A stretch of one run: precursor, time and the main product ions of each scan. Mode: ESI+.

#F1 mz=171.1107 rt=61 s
(86.090,12); (87.049,4); (97.060,1); (98.090,3); (114.087,12); (115.045,3); (126.088,10); (142.102,3); (143.117,4); (171.111,100)

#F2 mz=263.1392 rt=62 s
(84.075,5); (86.090,16); (110.068,4); (120.075,5); (157.130,18); (158.136,3); (166.081,3); (244.166,9); (245.168,3); (263.138,100)

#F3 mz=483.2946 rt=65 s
(86.089,27); (150.090,12); (197.129,54); (216.123,18); (225.122,100); (226.125,14); (242.151,89); (360.689,30); (400.189,38); (430.201,17)

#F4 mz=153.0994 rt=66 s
(107.057,3); (122.077,7); (123.087,51); (124.089,2); (135.088,47); (153.100,100)

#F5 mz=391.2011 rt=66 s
(86.091,27); (120.076,39); (187.144,25); (217.131,28); (244.128,100); (245.128,50); (309.180,33); (355.186,34); (357.200,30); (391.199,68)

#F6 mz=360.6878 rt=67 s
(84.038,14); (84.074,20); (86.090,30); (110.066,61); (116.066,100); (129.099,32); (156.074,11); (289.158,37); (303.155,16); (360.690,88)

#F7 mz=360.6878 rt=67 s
(84.074,39); (86.090,29); (110.065,51); (116.065,100); (129.097,43); (199.178,23); (253.126,18); (289.157,47); (303.158,17); (360.689,73)

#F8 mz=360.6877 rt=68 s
(84.073,21); (86.089,25); (110.066,74); (116.065,100); (117.068,14); (129.098,32); (156.074,15); (176.116,15); (289.158,26); (360.688,86)

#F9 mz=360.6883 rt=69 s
(84.074,30); (86.090,32); (110.067,66); (116.067,100); (129.099,45); (156.074,11); (244.126,11); (289.159,28); (332.092,11); (360.688,69)

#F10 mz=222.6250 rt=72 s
(84.037,82); (86.091,62); (102.050,11); (115.082,22); (120.072,10); (128.103,9); (130.045,100); (173.125,45); (174.136,13); (191.107,8)

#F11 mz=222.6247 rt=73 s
(84.037,52); (86.090,29); (102.050,18); (115.081,15); (130.043,100); (136.073,21); (158.065,19); (173.124,42); (193.108,18); (197.125,48)

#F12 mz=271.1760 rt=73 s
(84.039,9); (85.021,12); (86.090,100); (87.093,11); (127.085,12); (143.111,11); (155.078,16); (171.110,16); (175.117,23); (186.122,65)

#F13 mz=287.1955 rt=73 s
(84.073,23); (106.044,20); (116.066,19); (120.076,31); (127.081,21); (129.098,26); (136.071,21); (142.119,100); (182.079,20); (287.193,17)

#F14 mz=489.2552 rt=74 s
(120.077,38); (215.136,63); (217.131,49); (229.155,44); (243.131,40); (244.130,100); (245.128,75); (247.127,86); (341.181,46); (489.253,38)

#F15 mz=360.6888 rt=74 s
(84.038,9); (84.074,22); (86.090,10); (110.066,57); (116.065,100); (129.099,30); (226.118,8); (289.158,33); (303.156,10); (360.688,68)

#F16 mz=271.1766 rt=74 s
(84.038,10); (86.089,100); (87.094,9); (127.081,11); (143.114,10); (155.080,8); (169.130,7); (171.112,10); (175.115,20); (186.123,47)

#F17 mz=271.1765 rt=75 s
(86.090,100); (127.081,17); (130.064,5); (143.115,10); (155.075,8); (158.090,7); (169.129,9); (171.109,10); (175.117,16); (186.122,30)

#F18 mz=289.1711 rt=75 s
(84.038,66); (84.075,100); (106.045,28); (120.076,74); (129.098,83); (136.072,71); (170.057,31); (182.078,42); (183.113,29); (279.134,38)

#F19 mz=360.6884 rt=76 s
(84.074,14); (86.090,6); (110.066,45); (116.066,100); (129.099,27); (253.129,5); (289.159,35); (303.155,14); (355.163,6); (360.688,83)

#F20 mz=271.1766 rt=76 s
(86.090,100); (116.067,6); (127.081,14); (143.114,6); (155.079,6); (158.090,5); (169.133,5); (171.109,7); (175.118,16); (186.122,37)

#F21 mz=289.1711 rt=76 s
(84.038,67); (84.074,100); (86.090,45); (120.077,58); (129.099,56); (136.070,53); (182.080,34); (217.078,27); (245.128,27); (279.130,28)

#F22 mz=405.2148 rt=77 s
(84.037,9); (84.074,28); (86.090,9); (120.076,41); (129.097,11); (130.083,13); (147.110,21); (205.095,7); (231.112,11); (405.214,100)

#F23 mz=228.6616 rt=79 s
(84.074,67); (86.089,36); (101.101,12); (116.066,100); (129.098,65); (138.124,8); (157.130,14); (183.147,16); (197.160,15); (200.174,11)

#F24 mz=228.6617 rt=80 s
(84.074,57); (85.076,8); (86.089,26); (101.100,9); (116.066,100); (117.068,9); (129.097,53); (157.130,21); (183.146,13); (197.164,10)

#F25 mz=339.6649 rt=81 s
(84.074,18); (147.072,39); (172.047,18); (190.059,54); (227.101,25); (235.081,100); (244.130,45); (244.161,16); (304.104,52); (322.114,66)

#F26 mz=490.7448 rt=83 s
(110.065,14); (116.065,13); (129.098,11); (229.154,8); (244.128,10); (341.181,11); (360.688,100); (361.189,37); (361.687,8); (488.248,11)

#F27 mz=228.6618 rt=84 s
(84.074,73); (85.078,6); (86.090,40); (101.102,20); (116.066,100); (117.069,9); (129.098,60); (138.126,6); (183.147,15); (197.164,15)

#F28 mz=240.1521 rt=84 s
(86.090,100); (87.094,7); (110.065,33); (112.109,4); (156.073,90); (157.080,5); (166.064,5); (199.178,17); (235.120,12)

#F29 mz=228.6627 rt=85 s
(84.074,58); (86.090,42); (101.101,11); (116.066,100); (129.099,64); (183.148,15); (197.164,19); (200.175,8); (210.161,5); (211.145,5)

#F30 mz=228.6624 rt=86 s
(84.074,78); (86.090,41); (101.101,14); (116.066,100); (117.069,7); (129.099,56); (183.147,12); (197.162,20); (200.175,9); (210.159,6)

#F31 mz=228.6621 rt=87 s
(84.074,81); (86.090,30); (101.098,10); (116.065,100); (129.098,48); (138.123,16); (183.147,39); (197.163,21); (200.177,6); (211.137,7)

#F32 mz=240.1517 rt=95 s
(86.089,100); (87.093,7); (95.058,7); (110.065,78); (116.065,8); (156.073,10); (166.059,29); (178.131,11); (223.137,10); (234.121,16)

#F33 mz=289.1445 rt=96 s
(84.038,48); (86.090,27); (106.045,22); (120.074,67); (129.098,90); (130.062,75); (157.096,44); (188.069,25); (234.139,29); (257.144,100)

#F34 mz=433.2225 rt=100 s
(86.090,2); (116.067,3); (120.075,13); (158.089,4); (175.117,2); (229.153,2); (231.110,4); (336.194,2); (416.198,2); (433.221,100)

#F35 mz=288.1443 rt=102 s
(84.038,51); (84.074,23); (86.089,24); (106.047,24); (110.069,23); (116.066,65); (120.078,100); (129.096,22); (143.113,38); (245.130,38)

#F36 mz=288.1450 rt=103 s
(84.038,98); (84.073,29); (86.091,95); (106.044,54); (116.064,85); (120.076,100); (143.113,44); (217.132,36); (218.136,32); (245.130,54)

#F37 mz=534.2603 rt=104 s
(86.089,26); (120.042,35); (213.123,28); (224.103,34); (229.153,100); (230.156,21); (288.099,23); (306.117,71); (376.187,41); (534.268,66)

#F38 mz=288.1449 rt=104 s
(84.038,48); (86.091,32); (88.032,11); (106.044,14); (116.064,18); (120.075,100); (143.112,23); (217.079,12); (217.135,24); (245.125,24)

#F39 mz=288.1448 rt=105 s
(84.037,39); (86.091,38); (115.082,25); (116.065,57); (120.076,100); (158.093,33); (195.114,29); (217.082,36); (217.128,28); (245.125,28)

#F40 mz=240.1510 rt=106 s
(86.089,100); (110.066,59); (111.070,9); (136.072,9); (140.104,7); (166.058,39); (190.131,9); (223.150,19); (234.120,20); (235.121,8)

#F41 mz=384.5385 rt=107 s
(84.037,34); (86.090,27); (101.067,37); (110.065,100); (155.089,54); (186.120,29); (217.118,34); (266.122,36); (315.155,32); (363.179,62)

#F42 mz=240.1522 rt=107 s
(86.089,100); (87.093,12); (110.066,33); (116.064,8); (138.065,10); (166.058,19); (178.132,9); (223.154,20); (234.120,25); (235.118,19)

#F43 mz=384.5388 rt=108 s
(84.037,24); (86.090,20); (101.064,27); (110.066,100); (155.090,42); (217.117,26); (266.125,40); (296.162,24); (315.152,33); (363.179,67)

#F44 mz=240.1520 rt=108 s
(84.035,14); (86.090,100); (110.066,85); (112.081,13); (116.065,33); (138.063,17); (166.058,22); (223.152,13); (235.122,17); (240.150,12)

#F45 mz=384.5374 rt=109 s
(84.038,33); (86.089,22); (101.065,30); (110.066,100); (155.089,54); (217.118,37); (266.124,49); (315.153,50); (363.178,82); (363.680,34)

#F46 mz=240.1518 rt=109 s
(86.090,100); (110.067,78); (111.066,9); (155.080,8); (166.059,45); (197.125,12); (217.145,18); (223.155,17); (229.154,13); (235.121,20)

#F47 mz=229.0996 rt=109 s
(125.066,25); (153.098,8); (181.095,100); (182.098,9); (229.099,56)

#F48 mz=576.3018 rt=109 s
(110.066,29); (155.090,23); (217.118,39); (266.125,28); (314.171,100); (315.175,18); (419.720,30); (420.223,16); (468.248,17); (576.299,62)

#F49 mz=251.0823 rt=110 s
(86.090,31); (105.062,14); (115.082,17); (122.094,27); (127.081,25); (128.079,10); (129.098,17); (155.079,53); (234.118,26); (251.084,100)

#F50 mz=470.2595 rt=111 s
(86.091,8); (147.073,12); (181.132,27); (199.087,12); (209.127,10); (227.086,12); (244.129,100); (245.131,9); (245.184,13); (452.251,7)

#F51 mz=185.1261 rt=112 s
(86.090,42); (112.107,11); (114.088,3); (140.103,9); (141.106,2); (157.131,17); (185.126,100)

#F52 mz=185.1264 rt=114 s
(86.090,35); (112.107,9); (114.087,4); (140.103,9); (157.130,16); (158.133,1); (185.127,100)

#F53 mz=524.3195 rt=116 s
(86.089,63); (87.095,6); (129.098,11); (171.111,23); (175.105,23); (288.192,100); (289.195,10)

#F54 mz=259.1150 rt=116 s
(86.091,7); (107.041,5); (116.068,5); (120.077,8); (129.095,7); (136.073,5); (156.068,4); (158.129,4); (214.120,4); (259.116,100)

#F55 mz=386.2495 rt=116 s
(84.038,25); (101.066,31); (110.066,100); (155.089,45); (217.116,33); (266.124,36); (286.176,58); (315.154,42); (363.178,69); (363.681,25)

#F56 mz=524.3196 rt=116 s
(86.089,45); (118.082,6); (129.098,4); (171.110,18); (175.106,15); (288.192,100); (289.195,13); (332.149,5)

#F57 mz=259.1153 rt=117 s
(84.071,5); (86.092,16); (120.074,11); (172.073,5); (175.115,6); (213.063,4); (230.116,4); (231.119,4); (235.113,4); (259.115,100)

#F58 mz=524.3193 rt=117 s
(84.074,6); (86.090,67); (87.093,6); (118.082,10); (129.097,11); (171.110,27); (175.106,18); (288.192,100); (289.195,23); (332.147,16)

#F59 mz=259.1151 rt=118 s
(86.088,15); (120.076,14); (127.089,4); (136.070,7); (143.114,10); (175.117,5); (187.143,4); (195.101,4); (228.121,4); (259.115,100)

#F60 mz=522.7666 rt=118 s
(84.074,21); (86.090,100); (129.098,33); (148.059,19); (175.105,20); (185.093,18); (242.152,20); (288.193,54); (332.146,53); (521.236,19)

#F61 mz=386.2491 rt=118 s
(84.038,30); (101.066,27); (110.066,100); (155.089,41); (217.117,36); (266.125,40); (286.177,44); (315.154,42); (363.180,85); (363.681,32)

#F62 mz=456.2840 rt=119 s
(86.090,31); (101.064,6); (110.066,11); (131.112,6); (155.089,6); (215.138,100); (216.139,6); (219.111,9); (225.121,6); (242.151,17)

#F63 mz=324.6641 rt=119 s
(86.089,100); (116.066,80); (120.076,70); (129.096,49); (130.059,75); (138.054,42); (183.148,83); (188.070,38); (211.144,95); (302.157,60)

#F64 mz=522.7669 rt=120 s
(84.074,16); (86.090,90); (148.056,23); (235.094,29); (240.135,18); (242.149,25); (332.147,100); (356.189,16); (472.242,23); (522.765,17)

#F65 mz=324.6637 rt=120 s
(86.090,33); (116.066,100); (120.075,41); (129.099,34); (130.059,21); (159.090,31); (183.148,77); (211.142,79); (293.163,19); (302.149,49)

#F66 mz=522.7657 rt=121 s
(84.074,19); (86.090,88); (129.100,24); (148.058,33); (235.093,24); (242.148,25); (332.146,100); (333.151,22); (356.188,22); (522.767,22)

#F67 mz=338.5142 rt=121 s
(84.074,48); (110.066,100); (120.075,30); (129.097,30); (130.083,34); (147.109,30); (240.125,27); (244.165,94); (274.152,22); (312.152,30)

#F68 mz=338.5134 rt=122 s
(84.074,46); (110.066,98); (129.098,30); (130.082,18); (147.109,29); (217.131,23); (226.128,27); (226.152,20); (240.124,24); (244.165,100)

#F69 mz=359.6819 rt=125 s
(86.090,35); (104.048,19); (106.044,67); (110.065,22); (129.099,22); (188.092,52); (200.148,47); (213.086,20); (272.135,100); (315.174,69)

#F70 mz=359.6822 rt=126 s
(86.089,55); (106.045,50); (110.067,40); (129.098,37); (183.146,66); (188.093,41); (211.141,35); (272.136,100); (312.162,66); (315.177,72)

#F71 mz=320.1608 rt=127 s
(86.090,15); (120.077,17); (127.082,83); (128.086,10); (155.078,100); (156.080,19); (166.083,10); (263.140,59); (264.144,8); (320.161,20)

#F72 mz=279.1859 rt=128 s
(84.037,10); (84.074,27); (86.089,20); (116.065,100); (117.067,8); (129.098,45); (130.101,5); (208.158,6); (230.147,23); (256.164,10)

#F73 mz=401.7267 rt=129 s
(84.074,40); (129.098,17); (130.045,12); (136.071,20); (147.073,30); (197.126,12); (227.101,18); (244.128,100); (299.207,25); (396.260,15)

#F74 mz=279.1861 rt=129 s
(84.038,7); (84.074,27); (86.090,23); (116.065,100); (117.069,8); (120.075,12); (129.098,60); (208.157,7); (230.149,21); (256.165,6)

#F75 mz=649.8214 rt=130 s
(217.117,39); (221.102,23); (235.118,12); (285.103,19); (314.172,100); (315.174,15); (413.163,14); (493.240,24); (493.741,12); (649.820,79)

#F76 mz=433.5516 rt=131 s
(84.038,20); (86.090,28); (101.065,18); (110.066,30); (217.116,47); (221.104,25); (285.102,19); (314.172,17); (388.171,100); (388.672,34)

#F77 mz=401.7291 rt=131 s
(84.074,32); (86.090,27); (91.049,17); (129.099,31); (130.046,16); (136.072,100); (147.073,33); (197.128,16); (227.101,15); (244.129,95)

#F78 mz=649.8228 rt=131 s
(110.067,14); (217.118,44); (221.102,22); (235.120,14); (285.102,16); (314.172,100); (315.173,14); (493.237,15); (541.766,15); (649.823,74)

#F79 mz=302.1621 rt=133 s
(84.038,71); (130.046,84); (136.072,94); (147.074,30); (169.131,43); (197.128,100); (227.103,42); (233.129,36); (244.129,84); (261.125,35)

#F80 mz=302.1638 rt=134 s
(84.038,63); (130.047,61); (136.073,89); (147.074,24); (169.133,36); (197.129,100); (227.104,40); (233.131,36); (244.131,85); (261.125,24)

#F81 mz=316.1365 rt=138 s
(104.038,20); (112.071,18); (129.086,10); (183.105,16); (188.074,16); (200.130,26); (213.066,15); (229.133,35); (272.110,100); (273.114,16)

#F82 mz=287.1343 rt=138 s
(112.072,13); (116.055,100); (117.057,9); (120.065,15); (127.070,16); (142.081,35); (155.064,8); (169.090,14); (186.115,21); (214.109,58)

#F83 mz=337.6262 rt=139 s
(130.025,21); (136.050,15); (143.091,76); (147.050,22); (171.083,16); (227.065,11); (233.091,19); (244.090,100); (245.093,14); (261.081,13)

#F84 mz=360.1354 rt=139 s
(116.047,25); (120.057,26); (217.098,73); (218.100,9); (245.089,54); (246.091,8); (247.072,8); (263.097,94); (264.100,15); (360.136,100)

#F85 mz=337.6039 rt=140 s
(130.016,17); (136.041,10); (143.082,80); (147.041,19); (171.073,17); (227.051,10); (233.076,18); (244.073,100); (245.076,16); (261.064,14)

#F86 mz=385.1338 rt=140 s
(86.065,6); (127.045,10); (155.034,12); (215.075,100); (216.078,9); (268.088,5); (272.082,36); (273.084,4); (385.133,11)

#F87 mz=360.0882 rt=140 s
(116.032,42); (120.041,46); (217.069,100); (218.072,15); (229.088,12); (245.056,72); (246.059,11); (263.062,60); (264.066,11); (360.088,48)

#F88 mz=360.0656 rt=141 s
(104.010,21); (116.024,14); (120.033,15); (201.032,11); (217.055,34); (229.072,100); (230.075,10); (245.041,24); (263.045,13); (360.066,39)

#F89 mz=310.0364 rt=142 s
(84.038,21); (104.003,88); (120.025,20); (129.044,14); (130.028,9); (147.047,17); (217.041,20); (226.059,10); (244.062,100); (245.047,17)

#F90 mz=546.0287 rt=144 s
(116.009,15); (136.006,20); (215.034,11); (233.015,43); (260.997,75); (261.999,12); (268.036,16); (278.999,10); (376.005,100); (377.008,17)

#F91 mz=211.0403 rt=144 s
(86.048,12); (98.007,4); (114.031,2); (138.057,5); (152.989,1); (153.996,10); (155.076,5); (183.058,11); (184.062,1); (211.040,100)

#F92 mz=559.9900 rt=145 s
(86.046,14); (120.015,21); (141.027,24); (169.009,24); (244.005,44); (244.989,100); (245.993,9); (316.007,19); (391.985,24); (559.990,90)

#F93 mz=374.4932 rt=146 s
(83.993,18); (84.030,19); (116.005,37); (120.014,21); (147.033,18); (166.991,85); (184.994,29); (214.970,14); (232.972,32); (244.036,100)

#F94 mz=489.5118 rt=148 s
(116.123,20); (136.138,52); (183.237,27); (211.246,62); (233.242,24); (261.251,27); (279.271,42); (374.391,46); (376.372,36); (489.512,100)

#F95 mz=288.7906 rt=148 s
(86.123,22); (110.109,100); (111.112,6); (116.111,77); (161.168,5); (178.201,25); (223.240,39); (224.244,5); (251.247,44); (252.250,8)

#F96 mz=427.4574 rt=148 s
(86.123,12); (116.110,5); (185.234,10); (195.186,5); (211.225,7); (213.240,5); (215.221,100); (216.225,9); (310.332,6); (425.441,5)

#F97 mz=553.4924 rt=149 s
(167.126,9); (211.203,9); (212.162,15); (229.218,37); (230.178,8); (309.232,11); (325.280,17); (343.296,9); (440.377,16); (553.493,100)

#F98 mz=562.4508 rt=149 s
(104.077,10); (130.118,8); (175.155,5); (185.142,9); (203.158,8); (229.219,100); (230.222,11); (316.223,9); (360.298,15); (562.453,4)

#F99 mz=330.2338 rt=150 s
(120.098,26); (143.140,24); (148.083,24); (171.142,25); (194.155,17); (217.172,49); (227.143,14); (245.158,100); (246.162,13); (268.213,39)

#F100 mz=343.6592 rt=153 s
(86.080,24); (112.067,21); (116.050,31); (120.061,18); (142.076,25); (156.071,20); (169.086,22); (186.110,17); (214.102,34); (229.124,100)

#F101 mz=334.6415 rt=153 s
(86.079,38); (110.051,9); (116.051,13); (156.079,13); (167.058,16); (184.082,14); (201.096,100); (212.074,57); (229.124,46); (309.108,12)

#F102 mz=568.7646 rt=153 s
(86.079,11); (129.082,11); (197.102,7); (198.098,7); (213.059,9); (226.088,19); (230.083,100); (231.084,10); (244.099,8); (339.161,7)

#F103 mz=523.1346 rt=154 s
(116.039,32); (120.048,54); (136.040,62); (217.082,28); (233.073,30); (261.062,59); (263.077,43); (360.109,28); (408.098,46); (523.135,100)

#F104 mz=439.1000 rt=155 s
(86.052,32); (116.015,18); (183.067,44); (211.050,100); (212.053,10); (229.053,33); (324.087,61); (325.088,9); (326.065,31); (439.100,76)

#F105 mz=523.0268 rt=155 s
(116.015,27); (120.024,59); (136.012,72); (217.037,29); (233.026,30); (261.008,62); (263.024,48); (360.034,32); (408.014,51); (523.026,100)

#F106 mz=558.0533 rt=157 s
(263.008,27); (264.011,4); (360.014,100); (361.017,20)

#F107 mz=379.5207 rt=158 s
(101.998,56); (118.023,100); (120.016,46); (143.043,66); (171.026,62); (217.025,96); (226.989,69); (245.007,92); (268.032,60); (344.013,73)

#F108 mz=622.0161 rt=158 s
(116.008,16); (120.016,18); (136.004,36); (217.025,52); (235.027,14); (245.006,53); (263.008,23); (360.014,100); (361.016,22); (507.010,10)

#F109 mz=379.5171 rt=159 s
(101.998,44); (118.022,100); (120.016,48); (143.041,63); (171.024,50); (217.023,99); (226.987,72); (245.004,74); (268.029,64); (344.008,67)

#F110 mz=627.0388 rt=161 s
(120.016,9); (127.019,15); (155.002,31); (183.056,9); (217.024,24); (229.040,53); (286.034,18); (383.040,55); (384.042,11); (627.039,100)

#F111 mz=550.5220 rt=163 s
(86.047,12); (136.005,26); (155.002,14); (183.056,16); (215.032,31); (217.025,15); (229.999,100); (235.028,17); (326.045,15); (365.041,18)

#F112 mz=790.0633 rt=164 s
(120.023,9); (136.012,15); (155.010,14); (217.036,8); (229.052,33); (233.024,8); (261.009,8); (286.051,12); (383.059,17); (790.062,100)

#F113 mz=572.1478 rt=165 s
(116.025,12); (120.034,16); (169.073,32); (197.059,60); (217.057,16); (245.042,13); (376.093,29); (473.114,100); (474.116,27); (572.147,81)

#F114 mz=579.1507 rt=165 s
(86.060,13); (113.027,4); (226.076,9); (229.075,33); (254.061,10); (326.095,100); (327.098,17)

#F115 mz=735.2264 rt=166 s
(136.038,29); (185.117,25); (213.069,60); (217.079,48); (229.097,24); (245.066,41); (360.103,100); (361.104,26); (523.127,30); (735.229,41)

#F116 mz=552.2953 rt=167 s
(86.077,18); (183.121,25); (211.111,35); (229.120,100); (230.123,13); (324.180,30); (325.183,6); (342.187,13); (439.227,9); (552.295,98)

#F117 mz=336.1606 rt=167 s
(86.077,46); (120.058,100); (121.062,9); (126.031,12); (132.079,29); (171.121,30); (183.101,20); (195.082,12); (199.113,18); (296.154,14)

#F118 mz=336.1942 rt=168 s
(86.086,47); (98.049,15); (120.070,100); (126.045,8); (132.091,40); (171.138,31); (183.120,26); (195.101,14); (199.133,19); (296.182,16)

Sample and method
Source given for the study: Homo sapiens
MS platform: maXis
Sample: method: C18 reverse phase, positive ESI, maXis Impact HD
Dataset: HMP cultures full set
Tags: bacteria, cultures, gut
MassIVE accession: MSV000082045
